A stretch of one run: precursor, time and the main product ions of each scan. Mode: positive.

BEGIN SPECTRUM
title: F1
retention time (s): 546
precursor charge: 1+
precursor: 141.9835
Peak m/z | rel_int
141.9841 | 9
128.9637 | 3
118.9675 | 100
114.0910 | 4
107.0191 | 3
101.0603 | 4
101.0036 | 11
100.9890 | 3
100.9569 | 27
100.0150 | 3
98.0133 | 15
89.0084 | 6
87.0019 | 10
86.0039 | 15
79.0217 | 4
77.9968 | 7
76.9988 | 13
59.9308 | 17
56.9655 | 4
END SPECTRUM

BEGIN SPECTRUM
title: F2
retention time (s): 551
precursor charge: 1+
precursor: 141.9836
Peak m/z | rel_int
141.9839 | 7
139.8589 | 3
128.9627 | 3
118.9676 | 100
114.0920 | 3
113.8550 | 3
109.0194 | 5
101.0034 | 8
100.9570 | 22
98.0135 | 13
95.0090 | 6
89.0080 | 3
87.0018 | 16
86.0038 | 18
79.0214 | 4
77.9968 | 5
76.9987 | 9
73.8757 | 2
63.0138 | 2
59.9308 | 12
56.9654 | 3
56.0577 | 2
END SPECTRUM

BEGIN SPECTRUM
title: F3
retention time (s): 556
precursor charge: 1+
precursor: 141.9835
Peak m/z | rel_int
141.9831 | 9
134.9440 | 3
128.9627 | 5
118.9675 | 100
114.0913 | 3
110.0176 | 6
101.0033 | 7
100.9569 | 21
98.0129 | 7
89.0078 | 3
87.0017 | 13
86.0036 | 18
77.9964 | 5
76.9987 | 9
72.0807 | 3
71.8824 | 3
60.0448 | 3
59.9308 | 12
END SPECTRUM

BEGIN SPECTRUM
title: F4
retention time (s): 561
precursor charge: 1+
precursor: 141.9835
Peak m/z | rel_int
141.9831 | 9
118.9675 | 100
110.0174 | 2
101.9904 | 2
101.0032 | 10
100.9569 | 24
98.0131 | 8
96.0071 | 3
95.0086 | 2
89.0079 | 4
87.0018 | 12
86.0039 | 18
83.0607 | 3
78.9023 | 2
77.9966 | 8
76.9985 | 8
59.9308 | 11
56.9653 | 5
END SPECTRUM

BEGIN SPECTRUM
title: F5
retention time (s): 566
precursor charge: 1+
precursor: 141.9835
Peak m/z | rel_int
141.9835 | 5
128.9629 | 5
126.1368 | 3
118.9676 | 100
109.8529 | 3
101.0600 | 3
101.0034 | 8
100.9883 | 3
100.9570 | 18
98.0134 | 6
96.0070 | 5
95.0087 | 3
89.0081 | 9
87.0014 | 6
86.0038 | 15
77.9964 | 4
76.9987 | 10
72.0812 | 2
70.0657 | 3
66.0676 | 3
59.9308 | 13
56.9653 | 4
END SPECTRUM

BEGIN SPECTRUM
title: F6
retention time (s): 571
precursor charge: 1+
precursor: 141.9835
Peak m/z | rel_int
141.9836 | 5
118.9676 | 100
107.0183 | 3
101.0035 | 10
100.9886 | 4
100.9570 | 20
98.0133 | 12
96.0072 | 4
95.0089 | 6
89.0081 | 6
87.0016 | 15
86.0037 | 18
77.9965 | 6
76.9987 | 13
59.9309 | 15
56.9653 | 4
END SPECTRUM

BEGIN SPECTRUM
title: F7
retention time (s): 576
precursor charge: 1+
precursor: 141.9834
Peak m/z | rel_int
141.9832 | 9
118.9675 | 100
101.0032 | 7
100.9887 | 3
100.9570 | 24
98.0134 | 13
95.0092 | 5
89.0082 | 8
87.0017 | 10
86.0038 | 14
77.9964 | 7
76.9985 | 12
59.9309 | 17
56.9653 | 5
END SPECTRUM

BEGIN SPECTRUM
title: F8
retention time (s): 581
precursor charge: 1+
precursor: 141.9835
Peak m/z | rel_int
141.9833 | 7
118.9675 | 100
114.0914 | 4
101.0034 | 10
100.9570 | 33
98.0134 | 16
96.0068 | 4
89.0080 | 9
87.0016 | 13
86.0040 | 19
79.0214 | 3
77.9964 | 6
76.9989 | 8
70.0656 | 3
67.9935 | 3
59.9308 | 17
56.9654 | 4
END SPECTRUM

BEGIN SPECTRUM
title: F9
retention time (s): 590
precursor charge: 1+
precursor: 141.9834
Peak m/z | rel_int
141.9834 | 9
135.0239 | 3
118.9675 | 100
107.0179 | 4
101.0031 | 10
100.9570 | 24
98.0134 | 18
95.0091 | 6
89.0080 | 3
87.0016 | 11
86.0037 | 20
77.9966 | 6
76.9986 | 7
59.9614 | 3
59.9308 | 13
56.9653 | 4
END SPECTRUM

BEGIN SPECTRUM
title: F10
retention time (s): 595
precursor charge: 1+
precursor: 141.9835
Peak m/z | rel_int
141.9836 | 11
128.9637 | 4
118.9676 | 100
114.0912 | 4
110.0173 | 6
101.0032 | 12
100.9571 | 24
98.0132 | 11
95.0091 | 7
89.0083 | 8
87.0017 | 13
86.0037 | 19
84.0906 | 3
77.9965 | 8
76.9986 | 15
60.0450 | 4
59.9614 | 3
59.9307 | 17
56.9654 | 6
END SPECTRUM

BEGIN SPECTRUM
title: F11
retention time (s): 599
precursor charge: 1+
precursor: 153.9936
Peak m/z | rel_int
153.9943 | 3
142.9735 | 2
137.9683 | 4
130.9774 | 15
119.9571 | 6
118.9604 | 2
117.9600 | 3
113.0351 | 3
113.0167 | 7
112.9669 | 100
112.0185 | 2
110.0168 | 5
101.0113 | 32
99.0061 | 6
98.0074 | 6
92.0061 | 4
90.0009 | 23
89.9513 | 5
89.0021 | 13
71.9406 | 69
END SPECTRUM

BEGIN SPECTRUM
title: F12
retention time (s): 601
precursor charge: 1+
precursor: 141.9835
Peak m/z | rel_int
141.9832 | 9
118.9675 | 100
101.0034 | 11
100.9570 | 26
100.0147 | 4
98.0137 | 5
96.0069 | 4
89.0080 | 8
87.0016 | 9
86.0036 | 14
77.9967 | 9
76.9985 | 15
60.0452 | 4
59.9308 | 14
53.9720 | 2
END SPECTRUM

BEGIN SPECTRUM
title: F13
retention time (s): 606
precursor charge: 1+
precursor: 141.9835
Peak m/z | rel_int
141.9840 | 13
118.9676 | 100
110.0183 | 4
101.0599 | 4
101.0037 | 11
100.9570 | 23
98.0134 | 16
89.0083 | 6
87.0019 | 11
86.0037 | 24
77.9967 | 5
76.9989 | 16
60.0452 | 4
59.9310 | 13
55.0548 | 4
END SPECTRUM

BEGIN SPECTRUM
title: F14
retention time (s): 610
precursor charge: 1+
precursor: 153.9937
Peak m/z | rel_int
153.9938 | 3
142.9733 | 2
137.9677 | 3
135.9706 | 3
130.9774 | 13
119.9573 | 7
117.9598 | 4
113.0348 | 3
113.0165 | 6
112.9669 | 100
112.0181 | 2
101.0116 | 31
99.0062 | 8
98.0074 | 4
92.0061 | 4
90.0008 | 21
89.9510 | 5
89.0021 | 10
80.9958 | 2
71.9406 | 63
END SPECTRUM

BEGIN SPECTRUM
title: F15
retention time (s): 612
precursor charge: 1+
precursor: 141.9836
Peak m/z | rel_int
141.9838 | 10
118.9675 | 100
118.1338 | 4
101.0035 | 5
100.9887 | 4
100.9569 | 24
98.0137 | 6
96.0069 | 3
95.0091 | 6
89.0085 | 9
87.0016 | 13
86.0037 | 21
77.9966 | 6
76.9986 | 10
59.9309 | 13
50.9537 | 3
END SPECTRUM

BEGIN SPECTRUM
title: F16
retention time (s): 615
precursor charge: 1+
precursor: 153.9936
Peak m/z | rel_int
153.9936 | 3
137.9678 | 4
130.9775 | 12
119.9573 | 3
117.9599 | 5
113.0347 | 2
113.0168 | 7
112.9669 | 100
112.0181 | 3
110.0164 | 3
101.0115 | 31
99.0060 | 6
92.0059 | 6
90.0008 | 16
89.9510 | 4
89.0022 | 15
80.9956 | 3
71.9406 | 64
END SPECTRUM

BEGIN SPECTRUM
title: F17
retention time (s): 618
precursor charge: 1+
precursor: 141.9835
Peak m/z | rel_int
141.9838 | 7
118.9675 | 100
118.9433 | 3
110.0182 | 4
101.0031 | 12
100.9570 | 25
98.0132 | 15
87.0014 | 9
86.0040 | 19
77.9965 | 9
76.9985 | 9
59.9308 | 10
56.9652 | 4
END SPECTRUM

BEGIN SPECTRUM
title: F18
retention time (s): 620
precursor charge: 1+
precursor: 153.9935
Peak m/z | rel_int
153.9937 | 5
137.9681 | 4
135.9702 | 2
130.9777 | 12
119.9574 | 7
117.9598 | 4
113.0348 | 3
113.0170 | 10
112.9669 | 100
112.0183 | 3
110.0164 | 4
101.0112 | 33
99.0063 | 7
98.0073 | 5
92.0060 | 4
90.0009 | 23
89.9509 | 6
89.0021 | 17
79.9971 | 2
71.9406 | 61
END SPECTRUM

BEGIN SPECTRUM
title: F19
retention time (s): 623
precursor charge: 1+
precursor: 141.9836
Peak m/z | rel_int
141.9831 | 5
118.9675 | 100
113.0901 | 3
101.0032 | 11
100.9567 | 24
98.0130 | 13
89.0083 | 5
87.0017 | 10
86.0040 | 15
77.9963 | 4
76.9985 | 8
59.9308 | 15
56.9653 | 5
END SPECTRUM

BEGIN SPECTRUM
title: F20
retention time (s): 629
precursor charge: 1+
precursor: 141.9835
Peak m/z | rel_int
141.9835 | 15
128.9634 | 6
118.9675 | 100
101.0600 | 5
101.0031 | 5
100.9569 | 23
98.0134 | 12
96.0068 | 10
89.0084 | 7
87.0016 | 10
86.0038 | 19
76.9987 | 9
60.0451 | 6
59.9308 | 12
END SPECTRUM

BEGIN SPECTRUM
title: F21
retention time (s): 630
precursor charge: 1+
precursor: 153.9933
Peak m/z | rel_int
153.9936 | 4
142.9732 | 3
137.9681 | 4
135.9700 | 3
130.9775 | 12
119.9573 | 7
117.9595 | 5
113.0348 | 3
113.0169 | 7
112.9669 | 100
112.0183 | 5
110.0170 | 2
101.0114 | 34
99.0064 | 8
98.0073 | 4
92.0061 | 5
90.0009 | 22
89.9512 | 6
89.0021 | 14
71.9406 | 61
END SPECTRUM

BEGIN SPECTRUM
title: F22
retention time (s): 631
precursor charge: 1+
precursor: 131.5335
Peak m/z | rel_int
116.9721 | 4
115.9642 | 30
111.0204 | 9
97.0097 | 28
88.0760 | 2
88.0044 | 100
79.0182 | 5
78.9992 | 7
END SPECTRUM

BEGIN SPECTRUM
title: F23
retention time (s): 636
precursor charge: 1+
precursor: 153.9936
Peak m/z | rel_int
153.9938 | 4
137.9682 | 4
130.9776 | 13
119.9572 | 8
117.9596 | 6
113.0347 | 3
113.0166 | 9
112.9669 | 100
112.0181 | 5
110.0157 | 5
101.0114 | 39
99.0060 | 10
98.0075 | 3
92.0061 | 6
90.0009 | 28
89.9509 | 6
89.0020 | 13
71.9406 | 64
END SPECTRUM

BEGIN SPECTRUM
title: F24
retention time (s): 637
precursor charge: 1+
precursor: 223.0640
Peak m/z | rel_int
223.0643 | 23
209.0125 | 5
199.9969 | 15
181.9875 | 9
176.9804 | 12
158.9722 | 51
145.0652 | 15
140.9618 | 100
121.1017 | 2
117.9460 | 5
117.0709 | 2
112.9668 | 49
105.0334 | 4
99.9355 | 5
96.9719 | 28
89.0599 | 3
79.1134 | 2
55.9460 | 4
END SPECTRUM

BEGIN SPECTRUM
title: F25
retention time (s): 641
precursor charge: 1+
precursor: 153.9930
Peak m/z | rel_int
153.9936 | 4
142.9733 | 2
137.9675 | 5
135.9702 | 2
130.9776 | 14
119.9570 | 6
118.9596 | 3
117.9597 | 4
113.0348 | 5
113.0168 | 6
112.9669 | 100
112.0183 | 3
110.0162 | 3
101.0115 | 29
99.0061 | 8
98.0073 | 2
92.0062 | 4
90.0009 | 37
89.9509 | 3
89.0021 | 14
71.9406 | 66
END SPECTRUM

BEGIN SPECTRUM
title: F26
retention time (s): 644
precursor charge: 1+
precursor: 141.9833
Peak m/z | rel_int
141.9832 | 11
118.9675 | 100
114.0918 | 5
101.0035 | 6
100.9569 | 23
98.0138 | 7
87.0684 | 5
87.0018 | 11
86.0039 | 18
76.9987 | 6
75.9512 | 6
59.9308 | 12
END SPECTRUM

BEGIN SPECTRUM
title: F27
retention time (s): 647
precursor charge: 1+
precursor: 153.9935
Peak m/z | rel_int
153.9935 | 4
142.9732 | 4
137.9682 | 4
135.9703 | 3
130.9775 | 15
119.9572 | 8
118.9600 | 2
117.9597 | 9
113.0346 | 5
113.0167 | 18
112.9669 | 100
112.0178 | 5
110.0167 | 5
101.0111 | 58
99.0061 | 14
98.0074 | 5
92.0060 | 7
90.0009 | 39
89.9510 | 6
89.0021 | 16
80.9958 | 5
71.9406 | 69
END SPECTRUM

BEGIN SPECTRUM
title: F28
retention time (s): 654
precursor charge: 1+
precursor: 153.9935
Peak m/z | rel_int
142.9735 | 5
137.9677 | 4
135.9708 | 6
130.9775 | 17
119.9573 | 14
118.9608 | 3
117.9596 | 11
113.0352 | 5
113.0168 | 25
112.9669 | 100
112.0185 | 8
110.0168 | 8
101.0113 | 66
99.0062 | 15
98.0079 | 7
92.0061 | 13
90.0009 | 55
89.9511 | 4
89.0022 | 26
80.9961 | 4
79.9972 | 5
71.9407 | 77
END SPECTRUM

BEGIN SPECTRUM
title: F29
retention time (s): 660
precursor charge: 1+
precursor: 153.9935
Peak m/z | rel_int
153.9934 | 5
142.9738 | 9
137.9684 | 10
135.9706 | 5
130.9782 | 12
119.9575 | 13
118.9607 | 5
117.9601 | 10
113.0348 | 6
113.0168 | 35
112.9669 | 100
112.0187 | 11
110.0168 | 11
101.0113 | 88
99.0062 | 15
98.0078 | 11
92.0066 | 11
90.0008 | 45
89.9512 | 5
89.0022 | 26
80.9960 | 8
71.9407 | 71
END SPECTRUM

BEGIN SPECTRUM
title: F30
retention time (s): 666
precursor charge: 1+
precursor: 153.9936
Peak m/z | rel_int
142.9733 | 10
141.9777 | 4
137.9677 | 11
130.9776 | 8
119.9573 | 17
118.9605 | 5
117.9598 | 11
113.0345 | 11
113.0170 | 23
112.9669 | 89
112.0181 | 11
110.0168 | 10
101.0114 | 100
99.0059 | 15
98.0075 | 12
92.0060 | 14
90.0009 | 63
89.9507 | 5
89.0023 | 19
80.9958 | 11
79.9968 | 7
71.9406 | 55
END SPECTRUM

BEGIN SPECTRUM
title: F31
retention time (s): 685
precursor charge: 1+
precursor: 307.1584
Peak m/z | rel_int
307.1581 | 44
267.0903 | 11
257.0332 | 35
255.0546 | 21
247.0133 | 10
241.0384 | 12
239.0587 | 16
230.9814 | 12
229.0019 | 100
225.0435 | 12
214.9861 | 46
213.0069 | 23
198.9917 | 7
197.0119 | 15
116.0206 | 5
90.9771 | 4
85.0637 | 4
END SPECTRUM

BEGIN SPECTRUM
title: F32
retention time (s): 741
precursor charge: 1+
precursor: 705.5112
Peak m/z | rel_int
705.5145 | 14
683.2766 | 7
549.3799 | 6
342.6847 | 7
184.0735 | 100
139.8244 | 6
113.0288 | 5
91.8903 | 7
91.8850 | 6
86.0966 | 11
73.9335 | 5
65.8844 | 6
END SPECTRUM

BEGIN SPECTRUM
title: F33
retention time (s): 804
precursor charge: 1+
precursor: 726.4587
Peak m/z | rel_int
685.4363 | 100
453.8008 | 7
371.8757 | 8
184.0735 | 6
146.9820 | 24
105.8537 | 7
91.8891 | 13
86.0967 | 19
52.9492 | 5
END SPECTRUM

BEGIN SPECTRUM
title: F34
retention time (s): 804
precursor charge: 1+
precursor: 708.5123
Peak m/z | rel_int
663.4569 | 20
641.9382 | 5
607.3898 | 40
551.3278 | 45
495.3344 | 6
495.2657 | 100
472.7603 | 5
439.2033 | 81
413.2322 | 6
383.1413 | 47
327.0789 | 16
200.9528 | 7
147.1174 | 6
91.8876 | 4
86.0748 | 5
84.9346 | 4
66.9539 | 4
57.0705 | 32
END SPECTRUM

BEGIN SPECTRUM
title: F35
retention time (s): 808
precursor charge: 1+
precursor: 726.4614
Peak m/z | rel_int
685.4376 | 100
380.2095 | 4
298.9582 | 4
162.1758 | 4
155.1421 | 3
151.8986 | 3
146.9820 | 19
128.9594 | 3
127.0851 | 3
86.0967 | 10
END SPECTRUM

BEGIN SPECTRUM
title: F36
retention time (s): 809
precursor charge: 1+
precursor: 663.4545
Peak m/z | rel_int
607.3923 | 12
551.3307 | 38
495.2664 | 100
439.2037 | 69
383.1411 | 54
330.1868 | 5
327.0779 | 28
147.1171 | 7
132.9196 | 4
115.0311 | 5
57.0704 | 38
55.0296 | 6
55.0271 | 5
END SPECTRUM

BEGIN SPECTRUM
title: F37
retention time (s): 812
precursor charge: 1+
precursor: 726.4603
Peak m/z | rel_int
701.2520 | 5
685.4369 | 100
506.6745 | 5
344.1531 | 5
146.9815 | 31
96.1091 | 4
86.0965 | 22
81.9360 | 4
73.0497 | 4
72.0192 | 3
END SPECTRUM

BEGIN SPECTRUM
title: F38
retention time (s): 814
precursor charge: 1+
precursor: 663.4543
Peak m/z | rel_int
607.3951 | 18
599.6129 | 7
551.3290 | 40
495.2667 | 100
439.2038 | 61
397.3282 | 6
383.1415 | 49
329.9195 | 6
327.0778 | 39
141.9926 | 5
108.9873 | 5
57.0704 | 38
END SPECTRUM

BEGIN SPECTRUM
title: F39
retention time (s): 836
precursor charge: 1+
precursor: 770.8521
Peak m/z | rel_int
362.9268 | 11
294.9421 | 2
226.9517 | 100
184.0731 | 9
158.9642 | 55
90.9768 | 48
END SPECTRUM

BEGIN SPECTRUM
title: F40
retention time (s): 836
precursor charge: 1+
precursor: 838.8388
Peak m/z | rel_int
470.5737 | 2
430.9130 | 7
362.9279 | 14
294.9394 | 3
226.9518 | 100
184.0739 | 3
158.9643 | 55
90.9768 | 37
END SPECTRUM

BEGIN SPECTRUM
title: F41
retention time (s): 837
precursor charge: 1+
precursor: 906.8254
Peak m/z | rel_int
693.3370 | 2
670.1659 | 2
620.1651 | 2
592.1736 | 2
430.9142 | 8
362.9250 | 12
226.9518 | 100
158.9642 | 50
91.8901 | 3
90.9767 | 39
END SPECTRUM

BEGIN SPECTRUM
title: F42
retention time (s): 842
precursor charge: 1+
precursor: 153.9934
Peak m/z | rel_int
142.9732 | 7
140.9756 | 3
137.9678 | 10
136.9709 | 3
135.9703 | 7
130.9775 | 4
119.9572 | 18
118.9598 | 5
117.9596 | 13
113.0167 | 29
112.9669 | 32
112.0181 | 14
110.0164 | 6
101.0111 | 100
99.0061 | 11
98.0074 | 7
92.0060 | 18
90.0008 | 57
89.0021 | 34
80.9956 | 7
79.9968 | 4
71.9406 | 19
END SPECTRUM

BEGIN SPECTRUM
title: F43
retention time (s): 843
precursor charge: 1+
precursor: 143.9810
Peak m/z | rel_int
143.9810 | 4
120.9650 | 33
102.9544 | 9
102.0341 | 3
100.0332 | 3
91.0279 | 17
88.0233 | 25
82.0229 | 5
80.0162 | 7
79.0182 | 100
71.0109 | 5
70.0130 | 55
61.9283 | 5
61.0078 | 8
56.9653 | 13
END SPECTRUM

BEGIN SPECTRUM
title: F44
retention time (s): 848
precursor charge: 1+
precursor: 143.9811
Peak m/z | rel_int
120.9650 | 4
102.0339 | 3
91.0279 | 15
88.0233 | 16
82.0226 | 8
80.0161 | 8
79.0181 | 100
71.0109 | 5
70.0129 | 69
61.0077 | 10
56.9653 | 13
END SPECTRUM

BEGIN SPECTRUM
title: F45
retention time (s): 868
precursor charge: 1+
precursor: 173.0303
Peak m/z | rel_int
173.0302 | 5
150.0144 | 100
149.9407 | 4
132.0037 | 51
131.9676 | 2
131.9299 | 4
122.0194 | 59
113.9638 | 3
104.0087 | 5
99.0034 | 9
90.9034 | 2
86.0968 | 2
80.9928 | 2
END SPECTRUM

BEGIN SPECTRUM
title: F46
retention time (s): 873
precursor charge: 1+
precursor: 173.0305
Peak m/z | rel_int
173.0303 | 4
150.0144 | 100
149.9789 | 2
149.9405 | 4
148.9773 | 2
132.0038 | 50
131.9679 | 2
131.9298 | 5
130.9667 | 2
122.0194 | 58
113.9639 | 3
104.0087 | 4
99.0034 | 9
END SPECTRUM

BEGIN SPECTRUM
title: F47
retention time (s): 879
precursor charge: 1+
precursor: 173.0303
Peak m/z | rel_int
173.0304 | 3
150.0144 | 100
149.9787 | 4
149.9407 | 4
148.9773 | 3
145.0356 | 2
132.0038 | 55
131.9675 | 3
131.9299 | 5
130.9667 | 4
122.0194 | 60
113.9638 | 4
104.0086 | 5
99.0034 | 8
90.9034 | 2
89.9401 | 2
86.0968 | 2
80.9929 | 2
END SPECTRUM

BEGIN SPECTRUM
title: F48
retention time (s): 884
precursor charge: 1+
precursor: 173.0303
Peak m/z | rel_int
173.0305 | 3
150.0144 | 100
149.9791 | 4
149.9406 | 4
148.9772 | 3
132.0038 | 50
131.9673 | 3
131.9301 | 4
130.9668 | 4
122.0194 | 58
113.9638 | 5
104.0088 | 5
99.0034 | 9
89.9401 | 2
END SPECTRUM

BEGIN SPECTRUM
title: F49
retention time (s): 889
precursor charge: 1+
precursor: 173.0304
Peak m/z | rel_int
173.0307 | 2
150.0143 | 100
149.9803 | 5
149.9406 | 5
148.9771 | 3
132.0037 | 52
131.9673 | 3
131.9299 | 4
130.9665 | 5
122.0193 | 58
113.9639 | 5
104.0087 | 4
99.0034 | 8
90.9032 | 2
END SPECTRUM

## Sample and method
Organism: Mus musculus
Acquired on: Q Exactive
Preparation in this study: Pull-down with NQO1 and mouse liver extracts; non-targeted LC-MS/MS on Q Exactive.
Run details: material: liver extract
Data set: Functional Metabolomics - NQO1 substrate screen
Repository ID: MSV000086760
